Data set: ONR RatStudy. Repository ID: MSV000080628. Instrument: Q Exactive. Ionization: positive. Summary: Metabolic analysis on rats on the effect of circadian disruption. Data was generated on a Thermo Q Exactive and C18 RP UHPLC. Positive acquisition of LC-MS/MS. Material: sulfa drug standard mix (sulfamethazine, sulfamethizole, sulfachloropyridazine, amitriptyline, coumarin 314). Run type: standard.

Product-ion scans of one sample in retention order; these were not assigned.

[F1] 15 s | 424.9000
{"mz_values": [90.977, 220.935, 221.938, 288.890, 288.922],
 "intensity_values": [999, 655, 17, 17, 330]}

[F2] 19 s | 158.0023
{"mz_values": [55.935, 56.965, 57.070, 69.070, 72.937, 74.931, 74.938, 78.997, 79.021, 84.960, 88.968, 90.977, 95.086, 97.008, 102.092, 102.970, 106.992, 107.950, 111.081, 111.968, 115.964, 116.962, 117.959, 125.003, 125.961, 128.951, 129.978, 130.982, 133.975, 134.972, 135.946, 140.107, 144.998, 146.961, 153.956, 158.003],
 "intensity_values": [110, 47, 26, 42, 27, 25, 43, 98, 366, 354, 29, 45, 32, 358, 48, 73, 519, 29, 43, 94, 142, 25, 95, 999, 26, 170, 37, 51, 33, 39, 75, 39, 36, 99, 50, 32]}

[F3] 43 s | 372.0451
{"mz_values": [57.023, 71.086, 73.047, 91.057, 111.044, 188.811, 232.074, 233.078, 260.068, 261.071, 268.978, 278.078, 279.081, 285.009, 286.011, 287.008, 299.061, 304.054, 355.072, 356.070],
 "intensity_values": [16, 26, 266, 428, 20, 19, 543, 43, 999, 143, 34, 179, 25, 219, 41, 21, 23, 22, 138, 33]}

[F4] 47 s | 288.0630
{"mz_values": [90.977, 101.918, 111.044, 111.117, 114.056, 114.064, 119.086, 135.081, 154.086, 212.093, 220.935, 222.999, 224.092, 237.908, 242.102, 265.905, 271.857, 288.062],
 "intensity_values": [999, 24, 61, 41, 27, 28, 32, 32, 60, 62, 280, 26, 35, 60, 44, 39, 29, 221]}

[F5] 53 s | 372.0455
{"mz_values": [73.047, 91.057, 232.073, 233.076, 260.068, 261.071, 278.078, 285.009, 286.010, 303.021, 304.058, 355.071, 356.072, 357.068],
 "intensity_values": [178, 488, 570, 68, 999, 132, 207, 188, 44, 34, 75, 147, 72, 23]}

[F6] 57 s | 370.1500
{"mz_values": [73.047, 91.057, 111.043, 147.066, 151.099, 163.100, 169.110, 192.103, 234.111, 244.098, 262.143, 264.158, 268.978, 285.010, 290.138, 303.020, 308.149, 309.152, 326.159, 327.163, 355.071, 370.150],
 "intensity_values": [345, 999, 50, 84, 57, 67, 153, 94, 48, 159, 90, 174, 185, 694, 80, 72, 273, 92, 944, 165, 385, 434]}

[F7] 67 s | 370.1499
{"mz_values": [58.024, 73.047, 91.057, 129.055, 151.099, 169.110, 173.120, 192.102, 200.109, 210.114, 234.113, 244.097, 246.148, 262.143, 264.159, 268.979, 282.170, 285.009, 290.138, 303.019, 308.148, 326.160, 327.162, 355.069, 370.149],
 "intensity_values": [27, 347, 829, 48, 120, 193, 33, 108, 34, 28, 42, 113, 45, 141, 182, 48, 73, 408, 35, 73, 328, 999, 238, 292, 455]}

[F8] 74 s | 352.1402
{"mz_values": [90.977, 108.987, 192.102, 193.106, 206.118, 300.913, 334.113, 352.141],
 "intensity_values": [121, 12, 999, 140, 16, 13, 16, 17]}

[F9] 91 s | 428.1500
{"mz_values": [178.087, 179.089, 203.127, 209.104, 366.154, 379.388, 384.165, 428.153],
 "intensity_values": [999, 75, 71, 64, 130, 65, 81, 110]}

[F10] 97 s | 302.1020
{"mz_values": [84.960, 106.120, 116.948, 195.969, 198.091, 199.095, 199.127, 238.731, 240.102, 241.106, 258.112, 259.116, 260.947, 302.103],
 "intensity_values": [27, 24, 20, 19, 290, 26, 18, 23, 486, 86, 999, 172, 22, 171]}

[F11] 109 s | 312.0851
{"mz_values": [53.997, 54.001, 84.960, 143.947, 151.997, 156.011, 166.153, 174.900, 188.968, 192.911, 248.901, 266.911, 268.060, 269.065, 288.928, 312.086],
 "intensity_values": [41, 42, 229, 51, 51, 78, 58, 70, 49, 84, 332, 124, 558, 98, 253, 999]}

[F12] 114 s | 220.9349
{"mz_values": [57.070, 58.066, 58.935, 65.913, 71.992, 87.044, 90.977, 91.055, 91.980, 101.924, 111.081, 112.076, 119.049, 137.097, 161.096, 174.985, 175.149, 178.123, 193.158, 196.941],
 "intensity_values": [32, 117, 18, 15, 17, 23, 999, 29, 20, 19, 26, 23, 109, 25, 25, 42, 32, 130, 72, 24]}

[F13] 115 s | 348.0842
{"mz_values": [230.128, 276.062, 308.825, 348.084],
 "intensity_values": [61, 141, 63, 999]}

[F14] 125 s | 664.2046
{"mz_values": [137.021, 164.107, 188.107, 191.032, 202.083, 207.026, 210.089, 211.093, 228.100, 229.103, 278.077, 296.090, 301.071, 323.054, 324.120, 325.124, 340.080, 342.131, 343.135, 368.111, 369.115, 386.121, 387.125],
 "intensity_values": [53, 26, 42, 34, 11, 178, 999, 111, 853, 95, 24, 26, 43, 30, 122, 19, 27, 194, 35, 197, 28, 810, 162]}

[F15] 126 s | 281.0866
{"mz_values": [65.039, 68.050, 81.045, 92.050, 93.053, 94.065, 95.061, 108.044, 109.048, 110.050, 110.060, 111.064, 122.071, 123.073, 124.087, 125.091, 126.094, 156.011, 157.015, 158.007, 159.011, 174.022, 175.025, 176.018, 186.033, 187.036, 188.028, 204.044, 205.047, 206.039, 207.043, 213.113, 214.117, 281.087],
 "intensity_values": [24, 49, 13, 268, 113, 26, 27, 430, 216, 15, 31, 19, 54, 27, 999, 455, 18, 469, 423, 393, 26, 19, 15, 22, 31, 36, 25, 942, 992, 856, 55, 68, 130, 854]}

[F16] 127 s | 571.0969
{"mz_values": [146.069, 226.026, 293.013, 294.015, 301.072, 302.075],
 "intensity_values": [36, 20, 184, 16, 999, 140]}

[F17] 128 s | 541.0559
{"mz_values": [92.049, 108.044, 116.028, 156.011, 157.015, 271.032, 272.034],
 "intensity_values": [90, 156, 38, 999, 60, 639, 79]}

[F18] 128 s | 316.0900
{"mz_values": [68.050, 92.049, 108.044, 109.048, 116.028, 156.011, 157.015, 177.974, 271.032, 272.034],
 "intensity_values": [17, 71, 168, 11, 62, 999, 65, 16, 606, 85]}

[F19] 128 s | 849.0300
{"mz_values": [70.101, 93.059, 103.098, 108.044, 152.853, 156.012, 271.032, 272.003, 290.974, 308.988, 309.990, 326.990, 345.000, 346.005, 363.011, 579.003, 597.017],
 "intensity_values": [24, 25, 26, 23, 25, 266, 252, 34, 30, 336, 40, 179, 999, 120, 215, 211, 128]}

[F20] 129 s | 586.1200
{"mz_values": [92.049, 108.044, 116.028, 156.011, 157.015, 271.032, 272.034, 314.995, 315.999, 316.992],
 "intensity_values": [49, 102, 32, 847, 39, 999, 123, 223, 41, 25]}

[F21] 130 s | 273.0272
{"mz_values": [65.039, 68.050, 69.053, 84.960, 92.050, 93.053, 108.044, 109.048, 110.060, 111.064, 116.028, 118.023, 120.056, 156.011, 157.015, 158.007, 159.011, 204.934, 214.918, 226.087, 227.089, 232.928, 250.939, 273.027],
 "intensity_values": [17, 56, 14, 14, 216, 90, 459, 187, 40, 16, 38, 11, 12, 999, 628, 526, 39, 11, 15, 48, 13, 58, 26, 156]}

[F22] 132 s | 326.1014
{"mz_values": [83.967, 98.984, 282.077, 298.069, 326.103],
 "intensity_values": [41, 485, 202, 349, 999]}

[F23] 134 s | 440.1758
{"mz_values": [96.941, 137.057, 152.107, 225.139, 226.148, 254.141, 286.130, 440.175],
 "intensity_values": [27, 29, 38, 37, 40, 121, 54, 999]}

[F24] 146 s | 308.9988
{"mz_values": [282.075, 308.999],
 "intensity_values": [5, 999]}

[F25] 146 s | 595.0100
{"mz_values": [307.002, 308.005, 308.999, 310.002, 310.996, 311.998],
 "intensity_values": [305, 235, 999, 307, 90, 15]}

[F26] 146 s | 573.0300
{"mz_values": [68.050, 92.050, 93.053, 108.044, 109.048, 110.060, 132.014, 156.011, 157.015, 158.007, 159.010, 285.020, 286.023, 287.017, 288.020, 289.014],
 "intensity_values": [19, 99, 19, 219, 34, 19, 19, 999, 191, 159, 14, 129, 97, 466, 147, 45]}

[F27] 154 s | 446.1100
{"mz_values": [70.011, 73.047, 91.057, 114.881, 149.023, 167.056, 195.944, 223.120, 253.134, 254.141, 269.129, 286.131, 359.029, 380.342, 435.256, 446.105],
 "intensity_values": [29, 64, 304, 30, 143, 137, 39, 39, 80, 264, 43, 137, 238, 36, 35, 999]}

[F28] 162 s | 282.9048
{"mz_values": [84.960, 89.060, 133.086, 179.002, 197.012, 215.022, 220.028, 232.929, 238.087, 239.149, 260.934],
 "intensity_values": [38, 57, 58, 64, 425, 134, 155, 61, 999, 34, 47]}

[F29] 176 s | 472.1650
{"mz_values": [65.085, 114.847, 124.081, 152.106, 162.092, 209.118, 225.139, 226.146, 253.133, 254.141, 269.129, 282.839, 346.988, 444.172, 472.166],
 "intensity_values": [23, 35, 35, 28, 50, 33, 167, 157, 151, 194, 51, 31, 29, 65, 999]}

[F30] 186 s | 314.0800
{"mz_values": [65.039, 68.050, 92.050, 93.053, 94.056, 108.045, 109.048, 110.050, 110.060, 127.050, 154.061, 155.069, 156.012, 156.077, 157.015, 157.081, 158.007, 158.082, 159.011, 173.059, 219.026, 220.019, 221.022, 230.080, 238.029, 245.104, 246.107, 247.109, 314.080],
 "intensity_values": [18, 31, 303, 46, 13, 500, 86, 24, 28, 31, 35, 75, 114, 999, 96, 178, 738, 105, 65, 41, 15, 130, 12, 39, 12, 221, 46, 61, 259]}
